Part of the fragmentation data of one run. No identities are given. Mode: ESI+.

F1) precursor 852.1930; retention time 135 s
86.0991 8
138.0550 7
168.0683 6
211.0529 4
229.1557 23
231.1699 100
232.1743 7
235.1018 6
274.0919 4
597.0020 4
622.0215 34
623.0289 9
682.8544 4

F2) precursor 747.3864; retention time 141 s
112.0765 5
129.1021 8
130.1055 4
185.1651 17
204.0760 7
205.0942 6
213.1581 7
231.0973 4
244.0969 6
244.1364 6
245.0747 7
262.1362 16
314.1328 5
373.1728 9
380.1104 4
389.1168 6
391.1984 5
392.1895 5
408.1516 5
430.1980 6
448.2122 7
486.2575 8
517.2347 4
535.2384 16
536.2282 4
648.3220 12
745.2333 5
747.3884 100

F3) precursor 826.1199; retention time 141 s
188.0706 55
189.0762 7
204.0899 4
205.0990 24
622.0297 100
623.0324 14

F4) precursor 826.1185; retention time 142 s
188.0704 64
189.0710 7
205.0989 22
622.0295 100
623.0283 12

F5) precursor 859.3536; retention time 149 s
138.0574 12
145.0451 11
163.0601 53
168.0646 21
173.0888 23
204.0529 10
204.0865 100
205.0935 16
274.0949 33
274.1394 11
275.0977 11
292.1107 14
293.1133 7
325.1164 11
326.1080 9
366.1424 53
367.1346 19
528.1935 27
532.2596 7
535.2563 8
687.2837 8
690.2238 11
704.3410 83
705.3520 19
706.3604 11
735.3441 7
813.2353 8
853.2951 8

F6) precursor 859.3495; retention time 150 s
145.0475 7
163.0595 47
164.0636 8
168.0681 17
173.0898 13
186.0766 4
204.0865 100
205.0916 8
206.0905 6
239.0872 4
274.0956 6
274.1366 5
292.0953 6
325.1173 17
366.1370 44
367.1417 9
431.2342 6
501.2581 8
528.1906 17
533.2656 4
535.2726 6
616.7695 6
690.2482 13
698.2967 4
704.3457 43
705.3500 17
706.3586 5
707.3530 4

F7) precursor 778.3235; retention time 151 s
126.0545 7
138.0526 5
145.0478 8
163.0610 28
168.0635 20
173.0947 30
174.0976 5
186.0816 13
187.0642 6
203.1090 5
204.0854 100
205.0919 6
274.1463 8
301.1769 5
366.1343 20
367.1453 6
454.7281 7
455.2246 7
501.2532 9
528.1807 6
532.2659 6
618.1403 6
690.2355 6
697.8060 6
704.3461 41
705.3395 11
775.3815 9
776.3503 10

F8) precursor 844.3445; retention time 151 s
138.0546 14
145.0510 10
163.0363 7
163.0612 22
168.0696 7
173.0888 11
204.0854 100
205.0936 15
206.0920 6
259.0764 5
295.1098 16
325.1147 15
366.1443 26
367.1196 7
367.1461 9
367.1865 6
401.2052 5
499.1973 7
501.2701 19
528.1863 11
532.2709 10
533.2939 8
667.0869 5
690.2578 13
697.7888 5
704.1542 6
704.3480 38
705.3434 13

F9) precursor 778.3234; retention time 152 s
126.0556 9
127.0463 4
138.0598 5
145.0415 4
163.0611 44
168.0634 19
173.0887 18
174.0948 6
186.0785 11
204.0871 100
205.0905 9
206.0886 5
274.1349 9
325.1112 4
329.1881 5
366.1407 19
431.2125 6
454.2245 5
501.2690 9
528.1871 11
532.2595 13
533.2617 4
690.2498 4
704.3484 50
705.3524 17
735.3481 7
742.3216 5
776.4021 8

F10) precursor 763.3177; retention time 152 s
126.0534 8
138.0534 7
145.0487 9
163.0612 33
168.0665 11
173.0900 20
186.0741 10
204.0852 100
205.0909 12
221.1115 5
295.1000 6
301.1793 5
329.1764 4
366.1373 38
378.1938 5
431.2104 6
454.2097 4
454.2313 4
501.2721 5
528.1876 5
532.2579 11
533.2645 4
660.2072 4
704.3390 42
705.3482 17
706.3464 8
760.4156 32
761.4238 16

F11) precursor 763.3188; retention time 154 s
106.0670 5
126.0520 9
143.1164 6
145.0525 7
163.0567 26
164.0488 5
168.0428 6
173.0945 37
186.0792 6
204.0864 100
205.0910 11
228.1370 5
295.1026 8
332.1452 6
366.1335 18
367.1418 7
501.2656 8
528.1968 7
532.2590 6
572.5917 5
601.7072 5
704.3391 27
705.3302 5
735.3510 5
759.3928 7
760.3332 7
760.4125 21
761.4260 15

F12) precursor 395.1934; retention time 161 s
96.0434 5
102.0538 7
103.0521 4
110.0634 4
116.0754 6
120.0818 100
121.0810 6
129.1033 4
130.0871 4
136.0742 12
139.0937 4
141.0676 11
144.0817 4
147.1131 8
150.0947 6
152.0699 5
156.0776 7
167.0840 4
187.1092 6
198.1127 6
199.0847 9
212.1227 7
213.0890 4
216.1189 7
217.1216 4
221.1278 9
227.1003 4
235.1100 5

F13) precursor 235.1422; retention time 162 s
85.0854 5
94.0508 7
102.0498 6
110.0504 6
110.0720 100
111.0584 5
111.0724 11
116.0722 11
117.0557 5
121.0416 5
136.0887 5
138.0656 5
145.0139 6
162.0878 5
164.0937 5
164.1186 21
166.0622 9
167.1134 5
175.1173 12
176.0740 5
177.0754 7
178.1073 12
178.1344 27
197.9438 6
203.9458 5
206.1236 6
209.1379 5
223.1535 8

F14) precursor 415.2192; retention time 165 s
83.0592 3
84.0375 3
86.0954 7
100.0409 4
110.0687 6
120.0801 3
129.1050 7
138.0864 4
141.1012 18
142.1051 5
142.1245 4
155.1141 4
156.1023 10
169.1303 6
183.1136 6
183.1467 8
185.0940 4
187.1071 100
188.1075 6
197.1309 4
201.1228 43
211.1043 4
215.1345 4
217.1121 4
229.1517 5
260.1902 3
270.1080 3
398.1692 3

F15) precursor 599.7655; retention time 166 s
104.0570 6
127.0409 5
136.0749 100
137.0815 6
157.0975 5
166.0816 8
185.0959 12
188.1005 5
203.0653 18
213.1237 7
223.1065 11
229.1192 7
234.1427 11
235.1430 18
263.1366 21
345.1681 8
348.1170 51
366.1291 41
385.2105 5
433.2448 5
435.1880 5
437.2046 6
438.2412 5
465.2001 12
466.1878 7
468.2127 7
477.2079 5
562.2749 9

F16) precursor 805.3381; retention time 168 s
129.1011 61
168.0621 7
185.0947 9
199.1092 7
204.0824 12
213.0859 19
226.1185 34
227.1066 8
228.1248 7
244.1283 44
255.1347 8
344.1302 14
355.1623 27
373.1656 22
384.1913 8
433.1778 51
434.1739 10
435.1632 8
435.1856 10
460.2069 18
561.2698 7
567.2227 8
585.2370 13
586.2568 14
587.2491 10
716.2879 12
717.3028 11
805.3483 100

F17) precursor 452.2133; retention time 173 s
102.0569 10
120.0795 11
129.1012 8
130.0541 6
136.0755 100
137.0812 6
147.1134 6
175.0739 11
175.1169 13
176.1234 5
188.0676 5
197.1306 4
198.1267 6
201.1225 5
213.1191 5
215.1336 5
216.1322 5
223.1089 9
231.1125 5
233.1633 10
235.1436 15
244.1357 5
245.0776 5
251.1421 5
252.1432 5
302.1054 6
372.1938 5
373.1257 6

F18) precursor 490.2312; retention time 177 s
84.0475 7
104.0524 9
136.0786 8
140.0727 9
159.1133 7
168.0642 9
173.1301 15
175.1140 10
185.0892 12
195.0775 9
197.1299 9
201.1217 14
203.1015 100
204.1039 11
207.1140 8
213.0910 8
215.1399 9
231.0968 58
232.1019 10
244.1664 7
245.1335 9
246.0901 7
284.1598 8
311.2018 7
343.2086 8
363.1145 8
455.1800 10
488.3021 11

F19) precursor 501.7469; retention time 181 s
84.0442 4
102.0574 6
155.0808 4
157.0992 6
158.0932 4
175.0694 5
175.1262 4
181.0606 18
187.1100 4
187.1441 4
199.0682 12
200.0570 7
201.0856 5
201.1210 9
215.1145 7
217.0813 74
218.0840 9
232.1384 5
242.1488 4
244.0956 8
245.0755 100
246.0775 9
258.1123 4
298.1389 5
315.1308 7
344.1436 6
345.2310 7
416.2601 14

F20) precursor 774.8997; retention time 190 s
169.1002 7
173.0960 8
191.0515 7
204.0922 13
222.0784 8
230.1129 11
240.1338 18
241.0858 12
241.1479 7
259.0893 7
278.1178 9
342.1288 39
343.1282 8
360.1392 21
361.1417 8
377.1447 7
413.1018 8
413.1703 100
414.1643 14
431.1772 65
432.1852 20
479.2610 8
670.3002 16
671.3121 13
772.4037 7
772.4474 13
773.3356 9
773.3975 11

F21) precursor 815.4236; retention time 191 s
186.0862 26
257.1235 29
258.1072 43
275.1337 18
286.1389 66
312.1485 17
329.1512 22
346.1687 20
355.2244 22
357.1795 100
371.1924 88
407.2219 20
425.2255 27
428.2160 18
442.2228 76
442.2629 72
443.2397 21
459.2602 22
470.2610 59
471.2533 21
541.2964 67
542.2763 20
556.2814 23
638.3176 41
655.3419 26
709.3436 49
726.3765 62
815.4285 85

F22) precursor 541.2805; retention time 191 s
86.0982 3
136.0752 3
143.1156 4
147.1125 3
157.1309 4
173.1280 4
187.1104 7
187.1433 100
188.1459 6
189.1498 3
201.1252 5
203.0644 4
207.1150 4
213.1198 4
215.1397 34
216.1436 4
228.1382 4
240.1262 3
258.1424 5
275.1697 6
310.1706 6
382.1932 4
393.1429 3
480.1672 5

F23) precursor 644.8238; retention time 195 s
158.0912 8
169.0989 16
186.0863 8
186.1228 12
197.0919 14
214.1176 100
215.1247 14
232.1392 29
245.0779 8
285.1549 34
286.1580 9
301.1112 8
316.1121 14
383.1526 16
400.1848 26
416.2610 19
430.1541 20
501.2276 13
511.2144 9
512.2003 16
529.2232 33
530.2240 7
545.3071 7
602.3243 17
603.3339 8
611.2760 11
628.2925 19
629.2897 8

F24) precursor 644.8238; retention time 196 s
158.0918 6
169.0975 9
186.0871 16
186.1238 14
197.0919 17
214.1183 100
215.1227 13
232.1398 24
245.0777 9
285.1540 31
301.1122 15
316.1134 13
344.1471 8
345.2248 10
383.1591 15
400.1824 22
413.1293 8
416.2631 16
430.1578 16
501.2315 9
512.2007 15
529.2260 37
530.2271 8
602.3243 20
603.3259 7
611.2742 8
628.2935 18
644.8245 8

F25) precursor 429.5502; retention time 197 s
86.0944 15
102.0559 24
120.0816 12
129.1001 11
142.1201 18
169.1314 12
175.1182 17
183.1129 10
185.1270 16
185.1628 17
187.0709 26
187.1445 46
197.1331 18
199.1027 15
201.1236 31
214.1193 13
215.1369 100
216.1389 22
217.1312 23
229.1165 17
229.1529 13
232.1398 17
245.0811 16
245.1139 12
276.1579 11
374.1628 17
387.1790 12
416.2610 25

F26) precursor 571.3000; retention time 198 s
129.1041 15
130.0632 11
147.1130 17
173.1291 13
183.1446 12
184.1075 13
187.1106 43
201.0880 13
213.1220 14
213.1656 11
215.1408 18
229.1526 100
244.0926 12
244.1741 14
245.0753 13
258.1104 13
272.1080 16
272.1602 15
290.1189 23
300.1920 27
308.1594 24
312.1897 20
316.1584 11
325.1849 25
343.1901 19
344.1415 17
357.1719 17
371.1663 15

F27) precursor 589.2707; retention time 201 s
86.0956 6
157.1328 100
158.1373 11
185.1285 87
185.1639 10
186.1315 7
201.1222 5
213.1586 5
217.0812 4
284.1974 10
569.1191 4
587.1390 6
589.2735 5

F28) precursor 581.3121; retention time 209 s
86.0971 4
129.0990 5
145.0966 7
173.0905 14
187.1090 5
197.1285 15
198.1333 5
215.1383 100
216.1400 12
225.1256 12
243.1321 42
244.1375 7
244.1605 6
268.1295 5
278.1534 5
286.1750 7
308.1606 12
326.1693 28
344.1823 12
351.2001 5
357.2120 6
379.1970 20
397.2065 21
398.2061 5
415.2183 8
510.2872 10
563.2836 50
564.2885 11

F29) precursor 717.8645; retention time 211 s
102.0535 6
136.0773 8
145.0464 6
162.0541 6
186.0869 100
187.0888 7
209.0623 6
213.1184 8
271.1716 10
299.1735 50
300.1755 6
334.0941 10
340.1400 6
352.1064 6
358.1741 5
396.2273 6
430.2292 7
450.2260 8
472.2108 7
533.2136 6
549.2740 7
568.7706 17
569.2994 7
583.3158 6
594.2778 7
611.3401 6
626.8063 6
715.4367 6

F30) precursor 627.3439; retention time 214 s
86.0936 5
136.0761 5
175.1105 6
177.0551 10
187.1085 6
201.1238 6
212.1030 7
215.1027 13
215.1386 66
216.1421 7
227.0943 5
229.1221 10
237.1358 4
243.1319 100
244.1399 11
245.0761 5
342.2025 11
345.2281 13
357.1796 5
457.2271 15
458.2328 4
473.2780 12
474.2913 7
496.2313 5
577.3143 6
587.1226 4
624.0244 10
627.3459 7

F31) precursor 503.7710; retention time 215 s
86.0948 19
119.0516 7
129.0996 11
136.0738 100
137.0785 9
141.1013 8
143.1153 11
169.0919 6
171.1132 24
172.1169 8
175.1155 7
185.0882 8
193.0959 8
197.1302 12
201.1245 25
212.1017 17
215.1403 19
229.1171 8
229.1543 12
242.1129 7
244.1312 8
294.1776 11
330.1194 6
334.1823 8
337.1932 10
359.1710 10
391.2002 7
423.3208 10

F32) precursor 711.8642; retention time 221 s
152.0641 7
158.0394 7
175.1142 8
177.0511 10
178.0501 7
185.1703 16
186.0986 6
187.1098 9
190.0502 12
207.0660 11
208.0656 18
209.0592 7
211.1361 8
213.1223 14
213.1610 17
215.1374 8
217.1151 9
227.1716 7
229.1526 100
230.1570 33
287.1547 6
334.0874 14
352.1103 9
389.1729 6
403.1732 6
428.2587 6
498.2860 6
711.8577 10

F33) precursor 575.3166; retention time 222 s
104.0504 11
110.0726 13
120.0812 47
129.1054 11
177.0542 12
183.1451 16
187.1089 14
190.0551 12
199.1424 11
201.1236 21
208.0586 15
215.1389 18
217.1305 11
229.1136 14
229.1543 100
230.1481 19
231.1083 23
233.1159 13
233.1687 19
248.1374 17
258.1240 23
261.1616 23
276.1349 37
284.1349 12
329.1631 16
330.1397 12
347.1736 19
348.1715 13

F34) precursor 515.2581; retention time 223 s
104.0517 11
120.0804 17
143.1192 4
147.1117 4
185.1276 4
187.1076 6
191.1152 5
199.1079 5
203.1204 3
206.0978 30
219.1131 9
248.1570 13
251.1203 100
252.1214 17
253.1193 7
279.1155 26
280.1182 4
282.1458 7
288.1306 6
300.1530 6
306.1445 5
349.2099 5
350.1492 5
428.2506 6
435.2003 3
442.2731 5
446.2598 38
447.2680 6

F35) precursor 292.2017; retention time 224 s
91.0527 15
103.0452 4
108.0076 4
110.0697 6
119.0492 35
120.0538 4
123.0222 4
146.0985 3
147.0431 100
148.0473 16
160.0771 3
170.0540 3
187.0466 3
194.0725 5
194.0997 3
204.0990 33
207.0775 6
230.0714 4
230.1179 3
234.0455 3
235.0662 5
240.0800 3
250.0596 3
252.0822 3
254.0890 4
267.0942 5
278.0558 8

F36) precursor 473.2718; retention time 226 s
86.0954 24
116.0729 15
120.0794 17
129.0626 9
131.1185 11
169.1345 19
173.1109 10
175.1187 21
177.0524 12
187.1433 43
201.1253 11
211.1068 10
214.1606 10
215.1118 11
215.1402 46
229.1544 11
231.1136 15
232.1432 10
242.1503 66
243.1482 16
245.1290 10
263.1360 27
294.2021 10
331.2036 9
370.2079 16
411.2431 12
428.2614 100
429.2620 18

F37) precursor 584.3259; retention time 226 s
86.0962 10
116.0713 12
120.0813 7
132.1011 8
147.0449 13
162.0552 6
177.0546 100
183.1072 6
183.1469 24
199.1032 7
207.0693 6
211.1450 16
215.1351 12
219.0842 7
229.1140 7
229.1529 10
235.1414 6
241.1194 11
265.1575 12
282.1771 6
358.2130 6
411.1884 8
412.1886 6
441.1833 22
455.2486 12
473.2651 13
479.2643 10
479.7545 6

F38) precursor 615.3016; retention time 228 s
145.0297 5
177.0547 100
178.0591 7
217.1353 5
244.1291 7
265.1544 17
291.1358 5
441.1917 25
442.1916 4

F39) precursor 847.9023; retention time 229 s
129.1101 6
139.0574 6
207.0641 7
228.0070 7
228.0616 100
229.0672 18
229.1335 8
242.1541 6
263.1441 8
268.0783 5
296.1594 5
321.1443 5
325.1379 5
336.0953 9
355.1696 6
358.1288 6
447.2516 5
450.1007 6
498.2546 6
514.2808 5
594.1306 6
639.2145 14
644.0389 6
829.4641 5
844.4666 12
845.3489 5
845.4738 10
847.8968 22

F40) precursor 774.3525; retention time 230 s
86.0936 10
143.0809 10
158.0450 22
200.1424 6
203.0658 8
207.0629 11
213.1572 6
215.1337 7
229.1185 9
231.0628 44
273.0725 18
300.1522 7
360.1098 7
370.0821 14
388.0993 100
389.0985 16
401.2009 6
437.1656 7
455.1766 11
473.1971 26
474.1873 10
501.1839 62
502.1774 20
554.2077 7
572.2208 39
573.2285 11
573.2681 7
643.2494 9

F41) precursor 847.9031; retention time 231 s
86.0985 6
181.0443 3
182.0763 3
207.0893 4
223.1081 3
223.1353 3
228.0625 100
229.0654 16
230.0599 3
244.1025 3
275.1668 3
292.1411 4
318.0891 3
365.2229 4
366.1340 3
399.2246 7
407.2304 3
443.2108 13
471.1405 3
478.2586 6
487.2605 5
542.2920 14
601.3004 4
643.2842 4
654.2698 4
692.3598 3
844.4952 10
845.4808 7

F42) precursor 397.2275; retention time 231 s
86.0986 7
116.0734 5
120.0824 18
128.1138 5
129.1018 30
130.1081 6
173.1291 100
174.1316 6
175.1141 5
201.1226 18
209.0936 14
226.1188 24
229.1354 8
231.1442 6
233.1618 15
234.1483 32
237.1304 8
241.1365 5
244.1302 30
245.1346 7
258.1551 9
286.1529 5
295.1664 6
304.1730 5
363.2039 8
373.1897 18
391.1945 7
392.2016 6

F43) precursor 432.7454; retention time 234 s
86.0970 28
110.0723 22
113.0718 16
116.0719 14
120.0819 49
129.1032 100
130.0859 15
131.0829 30
136.0745 17
143.1189 16
147.1077 15
158.0984 15
159.0790 27
173.1273 28
175.1183 21
187.1088 13
203.1426 25
209.0938 20
215.1329 16
226.1179 33
229.1580 13
233.1599 12
244.1324 49
254.1526 14
261.1581 19
304.1708 18
389.2507 13
391.2007 22

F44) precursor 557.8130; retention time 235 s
84.0452 9
136.0748 9
173.0907 11
173.1277 9
177.0549 14
187.1052 15
197.1349 9
199.1779 17
200.1389 8
201.0887 10
201.1227 9
213.1253 11
215.1375 14
217.1129 12
217.1366 100
218.1413 12
227.1016 11
227.1768 14
243.1282 10
245.1303 19
260.2091 10
263.1399 15
265.1529 13
269.1482 10
475.1767 9
486.2966 17
487.3109 11
555.2682 13

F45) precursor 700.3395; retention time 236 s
104.0532 11
120.0819 9
127.0446 7
129.0996 17
158.0943 13
177.0537 12
187.1071 8
190.0439 7
201.1198 8
208.0615 10
211.1460 10
213.1280 12
214.1638 8
215.1398 14
219.1327 100
220.1374 13
228.1225 7
229.1632 12
233.0957 15
235.1022 8
242.1534 10
272.1237 10
277.1161 13
302.1554 8
332.1597 11
350.1739 30
388.1630 7
521.1575 8

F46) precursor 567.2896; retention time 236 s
120.0618 5
129.0980 5
136.0759 100
137.0755 15
166.0609 6
171.1120 5
175.1048 6
201.1170 7
202.0800 7
207.1245 6
213.1252 6
215.1430 8
221.0864 6
235.1180 21
243.1315 5
244.1241 6
265.1164 63
266.1222 11
293.1136 35
306.1618 7
340.1994 6
350.1335 17
419.2401 8
437.2498 61
438.2533 10
485.1982 10
550.3365 12
565.1411 5

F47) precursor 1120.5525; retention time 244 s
183.1027 6
207.0638 6
270.1029 8
330.1612 6
359.2324 6
380.1406 14
381.1644 6
383.2146 6
457.2029 6
497.2567 7
498.2359 7
559.1518 6
611.2947 7
628.3322 83
629.2875 11
629.3400 33
630.3477 6
741.4165 14
742.4244 11
762.3320 6
890.3888 9
891.3921 16
892.3961 6
893.4078 6
989.4624 11
990.4608 7
1103.5516 7
1120.5535 100

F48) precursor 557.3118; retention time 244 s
101.0698 21
120.0831 24
129.1037 16
132.0933 15
136.0398 50
136.0751 36
177.0532 12
183.1487 26
187.1461 15
199.1821 16
211.1455 20
213.0937 14
215.1344 30
223.1061 100
224.1066 13
229.1577 52
231.1130 18
237.1217 13
249.1245 16
251.1016 60
259.1047 13
265.1506 28
380.1492 94
398.1651 41
493.2358 14
497.2385 15
511.2501 37
555.2834 60

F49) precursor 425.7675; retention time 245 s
110.0729 7
145.0285 8
163.0387 18
177.0545 100
178.0594 6
223.1546 5
248.1280 4
251.1411 13
265.1539 15

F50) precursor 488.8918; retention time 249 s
86.0954 9
110.0743 7
116.0693 18
120.0814 38
129.1017 6
136.0772 9
137.0598 5
138.0652 5
145.0611 3
147.1182 5
157.0854 3
173.0950 3
185.0943 7
187.1457 4
201.1226 6
219.1131 4
229.1552 38
230.1497 6
233.1227 4
233.1642 96
234.1678 14
237.1247 16
238.1196 4
261.1589 100
262.1626 17
265.1198 4
297.1581 5
374.2402 15

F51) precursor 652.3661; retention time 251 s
185.1653 54
186.1691 10
199.1064 15
213.1588 100
214.1628 11
227.1017 16
229.1560 31
261.1579 10
314.2065 45
339.1708 15
341.1859 14
359.2005 17
369.1816 34
387.1915 29
405.2016 27
452.2551 20
482.2651 34
483.2692 13
495.7707 14
496.2730 11
500.2742 28
518.2855 22
536.2965 13
546.2903 12
567.3162 22
597.3306 35
633.3450 12
652.3603 13

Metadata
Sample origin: Mus musculus
Mass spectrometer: maXis
Background: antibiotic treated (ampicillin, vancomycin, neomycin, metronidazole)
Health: healthy
Extract: methanol-water (7:3)
Material: colon
Treatment: gavage of Taurocholic acid
Method: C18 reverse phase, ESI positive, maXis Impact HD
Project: Antibiotic Mice All Tissue
Tags: Antibiotics, Bile Acids, Mice tissue
MassIVE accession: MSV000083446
